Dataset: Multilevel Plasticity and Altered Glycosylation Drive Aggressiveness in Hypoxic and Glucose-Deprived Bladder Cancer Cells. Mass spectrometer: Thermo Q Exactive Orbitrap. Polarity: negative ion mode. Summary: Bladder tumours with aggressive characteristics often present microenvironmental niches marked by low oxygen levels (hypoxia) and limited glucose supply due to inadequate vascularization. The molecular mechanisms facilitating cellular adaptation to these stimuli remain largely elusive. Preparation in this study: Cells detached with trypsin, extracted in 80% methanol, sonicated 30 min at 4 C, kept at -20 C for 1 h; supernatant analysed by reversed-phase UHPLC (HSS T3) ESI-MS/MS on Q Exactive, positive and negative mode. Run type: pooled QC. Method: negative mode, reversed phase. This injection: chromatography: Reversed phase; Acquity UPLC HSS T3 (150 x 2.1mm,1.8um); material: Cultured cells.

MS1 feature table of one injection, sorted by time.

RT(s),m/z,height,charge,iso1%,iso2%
101,198.9364,8.5e4,-,-,-
101,316.8253,7.3e4,-,-,-
101,262.9220,6.5e4,-,-,-
101,176.9518,5.5e4,-,-,-
102,224.9212,3.2e5,-,-,-
102,208.9171,1.6e5,-,-,-
102,129.0186,1.1e5,-,-,-
102,369.8616,5.9e4,-,-,-
104,261.0560,3.0e5,-,-,-
104,238.8588,1.4e5,-,-,-
104,151.8963,1.1e5,-,-,-
104,240.8559,8.6e4,-,-,-
104,187.8520,8.4e4,-,-,-
104,318.7993,7.9e4,-,-,-
104,341.8186,7.1e4,-,-,-
105,232.0595,5.1e5,-,-,-
105,299.9741,4.6e5,-,-,-
105,131.0342,3.8e5,-,-,-
105,147.0446,2.5e5,-,-,-
105,218.9705,1.8e5,-,-,-
105,299.8253,9.7e4,-,-,-
105,296.8405,7.9e4,-,-,-
105,169.0866,6.8e4,-,-,-
105,358.9745,6.3e4,-,-,-
107,295.9062,1.3e5,-,-,-
107,257.9136,9.3e4,-,-,-
107,335.8917,8.7e4,-,-,-
107,237.9082,8.2e4,-,-,-
107,205.9158,6.4e4,-,-,-
107,357.8397,6.0e4,-,-,-
109,117.0549,2.3e5,-,-,-
109,121.9059,5.8e4,-,-,-
109,342.8159,5.4e4,-,-,-
110,267.9112,2.3e5,-,-,-
110,311.8342,9.7e4,-,-,-
110,299.8832,8.5e4,-,-,-
110,367.8362,6.9e4,-,-,-
110,260.9711,6.3e4,-,-,-
110,257.9551,5.0e4,-,-,-
111,285.9095,2.0e5,-,-,-
111,278.8541,1.9e5,-,-,-
111,437.8149,1.2e5,-,-,-
111,376.8143,9.3e4,-,-,-
111,266.8860,8.6e4,-,-,-
111,328.8862,6.6e4,-,-,-
111,317.8812,5.5e4,-,-,-
113,242.9174,7.9e4,-,-,-
113,405.8652,6.8e4,-,-,-
113,201.8479,6.8e4,-,-,-
113,369.8730,5.8e4,-,-,-
114,326.8437,1.8e5,-,-,-
114,245.1149,1.7e5,-,-,-
114,326.8533,1.6e5,-,-,-
114,211.9082,1.4e5,-,-,-
114,289.8864,1.2e5,-,-,-
114,99.0078,8.6e4,-,-,-
114,284.9187,7.8e4,-,-,-
114,354.8683,7.6e4,-,-,-
114,148.9667,6.3e4,-,-,-
114,290.8624,6.3e4,-,-,-
114,286.8982,6.3e4,-,-,-
114,289.9382,5.8e4,-,-,-
114,441.7918,5.5e4,-,-,-
115,291.8846,4.3e5,-,-,-
115,324.8472,1.8e5,-,-,-
115,370.8388,7.6e4,-,-,-
115,330.8079,7.3e4,-,-,-
115,272.8837,6.6e4,-,-,-
115,395.7818,6.2e4,-,-,-
117,152.9039,7.9e4,-,-,-
117,100.9525,6.3e4,-,-,-
117,218.9313,6.1e4,-,-,-
118,174.9632,8.1e4,-,-,-
119,165.0404,9.0e4,-,-,-
119,134.8744,8.9e4,-,-,-
119,189.0765,8.7e4,-,-,-
119,226.8623,8.2e4,-,-,-
119,113.9880,8.1e4,-,-,-
119,258.9527,6.3e4,-,-,-
119,321.8994,5.6e4,-,-,-
121,134.9872,5.7e5,-,-,-
121,106.9921,3.9e5,-,-,-
121,154.9737,7.9e4,-,-,-
122,246.9658,2.5e5,-,-,-
122,244.9761,2.1e5,-,-,-
122,187.0609,7.5e4,-,-,-
123,187.8524,8.5e4,-,-,-
123,96.9644,8.1e4,-,-,-
123,228.9794,7.7e4,-,-,-
125,214.8977,1.4e5,-,-,-
125,190.9428,9.9e4,-,-,-
125,146.9478,9.4e4,-,-,-
126,181.0503,3.2e5,-,-,-
126,174.9686,1.6e5,-,-,-
126,243.9183,6.4e4,-,-,-
126,190.9179,5.8e4,-,-,-
127,174.9631,8.4e4,-,-,-
127,144.9087,7.1e4,-,-,-
127,246.9269,6.6e4,-,-,-
128,87.9242,2.0e5,-,-,-
128,279.8624,1.2e5,-,-,-
128,214.8606,1.2e5,-,-,-
128,150.9714,1.1e5,-,-,-
128,326.9047,5.3e4,-,-,-
130,178.9625,2.5e5,-,-,-
130,174.9416,1.6e5,-,-,-
130,187.8458,1.1e5,-,-,-
130,190.9121,9.5e4,-,-,-
130,146.9271,9.2e4,-,-,-
130,189.8431,7.9e4,-,-,-
130,243.9090,7.2e4,-,-,-
130,218.9314,5.9e4,-,-,-
130,441.7917,5.9e4,-,-,-
132,137.9094,8.8e4,-,-,-
132,359.8721,5.6e4,-,-,-
134,215.0927,8.3e4,-,-,-
134,156.8949,7.6e4,-,-,-
134,369.8616,7.0e4,-,-,-
134,299.8357,5.2e4,-,-,-
134,387.8599,4.9e4,-,-,-
136,275.9068,3.2e5,-,-,-
136,148.9424,7.1e4,-,-,-
138,201.0769,1.1e5,-,-,-
138,375.8447,8.3e4,-,-,-
138,384.8486,5.7e4,-,-,-
139,103.0391,1.5e5,-,-,-
140,233.1035,4.9e5,-,-,-
140,289.0727,4.9e5,-,-,-
140,152.9864,1.2e5,-,-,-
140,127.0393,7.2e4,-,-,-
140,257.9550,6.1e4,-,-,-
140,124.8849,5.8e4,-,-,-
140,424.7845,5.7e4,-,-,-
140,270.9131,5.4e4,-,-,-
142,324.8652,7.7e4,-,-,-
142,305.9185,7.2e4,-,-,-
142,115.9198,7.1e4,-,-,-
142,212.9583,6.4e4,-,-,-
144,137.0237,2.2e5,-,-,-
144,243.0337,1.4e5,-,-,-
144,157.0501,1.1e5,-,-,-
144,162.9823,8.5e4,-,-,-
144,283.8761,6.8e4,-,-,-
144,178.9236,6.4e4,-,-,-
146,310.9505,4.5e5,-,-,-
146,294.9780,3.6e5,-,-,-
146,298.9997,2.4e5,-,-,-
146,239.0601,2.3e5,-,-,-
146,203.0926,1.5e5,-,-,-
146,288.8110,7.2e4,-,-,-
146,322.8920,5.8e4,-,-,-
147,305.9104,6.6e4,-,-,-
147,175.9513,5.3e4,-,-,-
148,80.9737,5.9e4,-,-,-
150,138.8594,6.5e4,-,-,-
150,165.0551,6.4e4,-,-,-
150,113.9880,6.3e4,-,-,-
150,358.9734,6.2e4,-,-,-
150,376.8522,5.6e4,-,-,-
151,296.9485,9.9e4,-,-,-
151,148.9424,7.6e4,-,-,-
151,296.8312,7.2e4,-,-,-
152,236.0443,1.6e5,-,-,-
152,194.9897,1.2e5,-,-,-
152,412.8392,7.1e4,-,-,-
152,290.8045,5.9e4,-,-,-
153,143.0707,4.0e5,-,-,-
153,324.8800,8.1e4,-,-,-
153,321.8994,7.5e4,-,-,-
155,84.9896,1.4e5,-,-,-
155,165.0404,1.0e5,-,-,-
155,311.8710,8.3e4,-,-,-
155,134.9138,8.1e4,-,-,-
155,308.9352,7.2e4,-,-,-
156,354.9769,4.1e5,-,-,-
156,343.0261,3.0e5,-,-,-
156,339.0044,2.8e5,-,-,-
156,185.0818,2.2e5,-,-,-
156,315.0314,2.2e5,-,-,-
156,277.0338,1.7e5,-,-,-
156,174.9634,9.7e4,-,-,-
156,229.9644,9.6e4,-,-,-
156,323.0277,9.5e4,-,-,-
156,219.0512,5.3e4,-,-,-
157,213.9640,1.7e5,-,-,-
157,361.9386,1.5e5,-,-,-
157,328.8860,1.0e5,-,-,-
157,140.0710,7.3e4,-,-,-
157,248.9131,7.2e4,-,-,-
157,310.9027,6.9e4,-,-,-
159,397.8567,1.1e5,-,-,-
159,134.0465,6.2e4,-,-,-
160,253.0759,2.8e5,-,-,-
160,178.9685,1.9e5,-,-,-
160,167.0380,1.4e5,-,-,-
160,174.9477,1.3e5,-,-,-
160,178.9696,1.3e5,-,-,-
160,115.0756,8.8e4,-,-,-
160,205.1083,8.5e4,-,-,-
160,176.9691,7.2e4,-,-,-
163,273.0076,3.2e5,-,-,-
163,257.0351,1.8e5,-,-,-
163,261.0565,1.0e5,-,-,-
163,111.0079,7.9e4,-,-,-
163,230.9964,6.8e4,-,-,-
164,441.1892,4.8e5,-,-,-
164,178.9635,2.9e5,-,-,-
164,174.9429,2.1e5,-,-,-
164,187.8461,1.5e5,-,-,-
164,146.9279,1.2e5,-,-,-
164,150.9717,1.2e5,-,-,-
164,190.9131,1.2e5,-,-,-
164,168.8752,9.8e4,-,-,-
164,189.8430,9.3e4,-,-,-
164,438.8576,7.6e4,-,-,-
164,224.8899,7.4e4,-,-,-
164,258.9526,6.8e4,-,-,-
164,249.9113,5.7e4,-,-,-
165,178.9926,2.2e5,-,-,-
165,259.0282,2.0e5,-,-,-
165,214.8630,1.8e5,-,-,-
165,174.9702,1.7e5,-,-,-
165,214.8999,1.3e5,-,-,-
165,187.8767,1.0e5,-,-,-
165,199.0974,1.0e5,-,-,-
165,146.9441,7.9e4,-,-,-
165,299.8359,7.4e4,-,-,-
165,240.8302,7.4e4,-,-,-
165,189.8740,6.5e4,-,-,-
165,326.9047,6.0e4,-,-,-
167,217.1083,1.8e5,-,-,-
167,289.0614,1.3e5,-,-,-
167,228.9802,7.5e4,-,-,-
167,177.9661,6.4e4,-,-,-
167,224.9283,6.4e4,-,-,-
168,211.0977,2.5e5,-,-,-
168,135.0444,1.7e5,-,-,-
168,179.0346,1.6e5,-,-,-
168,341.8372,6.1e4,-,-,-
168,113.9880,6.0e4,-,-,-
169,168.0298,1.3e5,-,-,-
169,178.9692,1.3e5,-,-,-
169,190.9424,1.1e5,-,-,-
169,146.9477,1.0e5,-,-,-
169,150.9923,1.0e5,-,-,-
169,149.0238,9.7e4,-,-,-
169,144.9087,6.5e4,-,-,-
171,256.8389,9.8e4,-,-,-
171,124.8849,6.8e4,-,-,-
172,261.1351,2.1e5,-,-,-
172,268.8747,8.8e4,-,-,-
172,207.9762,7.9e4,-,-,-
173,200.1292,3.3e5,-,-,-
173,127.0756,2.1e5,-,-,-
173,245.9509,1.9e5,-,-,-
173,270.9919,9.5e4,-,-,-
173,356.8933,8.3e4,-,-,-
173,201.1131,7.1e4,-,-,-
173,254.9422,6.5e4,-,-,-
173,205.9159,6.3e4,-,-,-
174,165.0553,3.4e5,-,-,-
174,424.7846,7.7e4,-,-,-
176,238.9575,1.7e5,-,-,-
176,168.9890,8.5e4,-,-,-
176,159.9816,7.2e4,-,-,-
176,311.8709,7.1e4,-,-,-
176,99.0078,5.6e4,-,-,-
177,343.1409,2.3e5,-,-,-
177,312.9137,1.2e5,-,-,-
177,139.9774,7.6e4,-,-,-
177,216.8889,7.4e4,-,-,-
177,138.8594,7.0e4,-,-,-
177,231.8714,6.6e4,-,-,-
177,214.8718,6.4e4,-,-,-
177,157.0235,5.7e4,-,-,-
178,101.9239,7.6e4,-,-,-
180,145.0864,2.7e5,-,-,-
180,230.9644,1.2e5,-,-,-
180,316.8153,9.6e4,-,-,-
180,360.8415,7.7e4,-,-,-
180,412.8392,7.3e4,-,-,-
180,129.9906,7.2e4,-,-,-
181,280.9416,3.8e5,-,-,-
181,210.9622,2.8e5,-,-,-
181,269.9368,1.6e5,-,-,-
181,214.8911,1.5e5,-,-,-
181,174.9636,1.2e5,-,-,-
181,518.8337,8.0e4,-,-,-
181,121.9058,6.9e4,-,-,-
181,222.8994,6.4e4,-,-,-
181,120.8980,6.4e4,-,-,-
181,336.8940,6.3e4,-,-,-
181,129.0185,6.0e4,-,-,-
182,229.9594,2.7e5,-,-,-
182,321.8901,2.0e5,-,-,-
182,303.0183,1.2e5,-,-,-
182,235.9608,1.1e5,-,-,-
182,242.8764,1.1e5,-,-,-
182,175.0973,9.2e4,-,-,-
182,198.9076,7.4e4,-,-,-
182,340.9211,6.8e4,-,-,-
182,305.9103,6.8e4,-,-,-
182,195.9391,6.0e4,-,-,-
184,278.9031,3.5e5,-,-,-
184,396.8389,1.3e5,-,-,-
184,222.8635,6.1e4,-,-,-
185,189.1130,1.7e5,-,-,-
185,165.0405,8.2e4,-,-,-
185,193.9107,7.4e4,-,-,-
185,219.1756,7.4e4,-,-,-
185,387.8426,7.1e4,-,-,-
185,324.7918,6.5e4,-,-,-
185,192.9496,6.4e4,-,-,-
186,284.9187,1.5e5,-,-,-
186,174.9478,1.3e5,-,-,-
186,308.8865,7.7e4,-,-,-
186,454.8219,7.7e4,-,-,-
186,159.9816,7.5e4,-,-,-
186,163.0397,6.7e4,-,-,-
188,154.0868,3.9e5,-,-,-
188,214.8901,1.2e5,-,-,-
188,289.9385,9.6e4,-,-,-
188,246.9268,7.1e4,-,-,-
189,257.9551,7.6e4,-,-,-
189,308.9354,7.4e4,-,-,-
189,234.9172,6.3e4,-,-,-
189,75.0076,5.7e4,-,-,-
190,287.0232,5.5e5,-,-,-
190,281.0108,4.6e5,-,-,-
190,271.0510,3.3e5,-,-,-
190,228.0250,3.0e5,-,-,-
190,209.0796,2.3e5,-,-,-
190,275.0727,2.0e5,-,-,-
190,125.0964,1.4e5,-,-,-
190,368.8443,1.1e5,-,-,-
190,148.9423,8.7e4,-,-,-
190,218.9314,7.9e4,-,-,-
190,295.9169,6.3e4,-,-,-
192,253.0156,1.5e5,-,-,-
192,264.9642,7.8e4,-,-,-
192,333.7925,7.0e4,-,-,-
192,372.9894,6.5e4,-,-,-
193,193.0503,9.9e4,-,-,-
193,161.8420,7.8e4,-,-,-
193,161.9329,7.5e4,-,-,-
193,296.8311,7.3e4,-,-,-
193,252.9972,7.0e4,-,-,-
194,214.8911,1.3e5,-,-,-
194,183.1024,1.2e5,-,-,-
194,174.9633,1.1e5,-,-,-
194,146.9442,8.7e4,-,-,-
194,219.1757,7.6e4,-,-,-
194,324.8799,6.9e4,-,-,-
194,412.8397,6.8e4,-,-,-
195,173.1180,4.9e5,-,-,-
195,242.9169,1.2e5,-,-,-
195,224.9511,7.6e4,-,-,-
195,290.8044,7.2e4,-,-,-
195,179.0415,6.8e4,-,-,-
195,294.8801,6.4e4,-,-,-
195,258.9527,6.3e4,-,-,-
195,123.0079,6.1e4,-,-,-
197,200.9653,3.8e5,-,-,-
197,122.9871,2.0e5,-,-,-
197,316.8021,1.6e5,-,-,-
197,214.8608,1.4e5,-,-,-
197,310.9033,7.0e4,-,-,-
197,518.8330,6.9e4,-,-,-
197,185.8451,6.8e4,-,-,-
198,240.8795,2.9e5,-,-,-
198,538.7487,7.5e4,-,-,-
198,328.8370,6.3e4,-,-,-
199,196.9263,1.3e5,-,-,-
199,178.9694,1.2e5,-,-,-
199,290.8623,1.1e5,-,-,-
199,168.9312,1.0e5,-,-,-
199,297.9317,8.5e4,-,-,-
199,187.8512,6.9e4,-,-,-
201,249.0328,3.5e5,-,-,-
201,155.1072,2.0e5,-,-,-
201,300.8326,1.6e5,-,-,-
201,199.0975,1.0e5,-,-,-
201,222.8505,8.2e4,-,-,-
201,249.9112,7.3e4,-,-,-
201,80.9738,6.6e4,-,-,-
201,307.9380,6.4e4,-,-,-
202,231.9320,2.8e5,-,-,-
202,308.8864,6.5e4,-,-,-
203,227.0929,2.8e5,-,-,-
203,191.9322,2.8e5,-,-,-
203,178.9636,2.7e5,-,-,-
203,174.9424,2.4e5,-,-,-
203,214.8639,1.8e5,-,-,-
203,187.8460,1.5e5,-,-,-
203,190.9129,1.3e5,-,-,-
203,146.9278,1.2e5,-,-,-
203,150.9718,1.1e5,-,-,-
203,168.8750,1.0e5,-,-,-
203,189.8431,9.9e4,-,-,-
203,358.9736,9.6e4,-,-,-
